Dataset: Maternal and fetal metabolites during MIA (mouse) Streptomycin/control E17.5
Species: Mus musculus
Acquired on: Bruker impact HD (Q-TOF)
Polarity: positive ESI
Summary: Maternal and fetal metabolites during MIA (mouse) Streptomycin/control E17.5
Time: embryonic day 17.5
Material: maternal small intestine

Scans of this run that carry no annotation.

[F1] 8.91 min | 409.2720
[75.044,24] [83.086,37] [97.103,32] [111.114,23] [112.999,420] [169.027,999] [170.028,41] [221.226,22] [239.241,27] [297.278,125] [299.289,38] [317.177,49] [335.193,24] [409.273,220].

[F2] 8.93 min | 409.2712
[75.044,67] [81.070,42] [83.086,41] [85.099,43] [97.101,40] [111.117,44] [112.999,351] [131.009,49] [169.026,999] [170.033,49] [221.223,56] [223.244,28] [239.241,33] [297.282,76] [299.295,31] [317.182,53] [335.191,104] [409.271,221].

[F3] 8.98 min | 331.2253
[80.026,31] [95.084,29] [131.002,47] [151.148,31] [165.127,28] [173.122,31] [174.991,32] [183.204,25] [200.123,34] [214.025,30] [227.204,28] [241.218,34] [263.163,45] [280.238,46] [303.155,26] [325.206,49] [329.264,39] [331.224,999].

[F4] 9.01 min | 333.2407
[85.100,50] [129.071,41] [149.053,97] [167.008,54] [169.027,60] [175.001,41] [185.010,39] [187.131,52] [191.006,36] [203.013,39] [256.042,44] [270.927,49] [271.899,44] [301.065,55] [319.231,37] [323.194,44] [331.224,480] [333.238,999].

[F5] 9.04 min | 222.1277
[112.989,83] [119.086,102] [121.101,134] [131.085,111] [154.939,92] [166.980,60] [167.023,120] [174.993,130] [175.997,69] [190.040,83] [194.118,116] [197.114,153] [198.948,92] [202.892,51] [209.155,166] [212.934,102] [222.126,999].

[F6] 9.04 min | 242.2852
[95.081,42] [97.092,48] [99.116,110] [105.071,61] [117.977,40] [118.921,40] [134.996,97] [149.015,46] [158.997,50] [168.949,50] [174.031,53] [184.953,42] [202.891,46] [220.938,53] [221.132,55] [222.128,191] [224.226,86] [242.287,999].

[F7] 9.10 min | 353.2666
[75.021,39] [85.099,49] [86.096,70] [123.114,41] [125.016,47] [184.074,504] [256.195,41] [263.238,68] [264.269,236] [265.275,99] [296.214,46] [314.206,50] [323.911,43] [331.313,75] [343.288,205] [344.788,42] [351.261,110] [353.267,999].

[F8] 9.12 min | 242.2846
[81.068,525] [161.966,400] [164.989,650] [167.021,550] [208.108,525] [222.236,575] [235.937,550] [239.236,999].

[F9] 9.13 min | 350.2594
[85.102,81] [112.027,304] [121.034,116] [149.012,80] [167.025,34] [167.048,23] [184.076,80] [223.050,161] [231.143,205] [239.237,44] [240.149,32] [264.264,52] [295.191,31] [313.207,85] [313.276,106] [331.217,133] [331.287,43] [350.260,999].

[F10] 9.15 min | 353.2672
[95.085,24] [124.997,24] [145.099,27] [184.076,273] [203.023,24] [264.272,225] [265.268,30] [311.180,24] [313.208,25] [329.167,50] [331.215,58] [343.288,79] [343.792,31] [350.758,62] [350.840,29] [351.261,107] [351.766,39] [353.267,999].

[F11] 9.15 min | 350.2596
[81.070,73] [112.027,177] [131.001,89] [149.015,66] [159.119,54] [184.074,125] [223.050,172] [231.138,129] [239.236,82] [264.270,167] [305.972,65] [313.209,130] [313.270,83] [329.163,145] [331.216,227] [332.224,70] [338.773,56] [350.259,999].

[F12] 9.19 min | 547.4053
[184.075,67] [187.108,33] [203.150,34] [219.176,173] [270.279,178] [271.256,50] [292.220,31] [293.180,169] [311.189,999] [312.192,89] [329.199,982] [330.200,108] [396.300,35] [405.303,31] [491.360,32] [506.145,33] [506.477,32] [547.403,437].
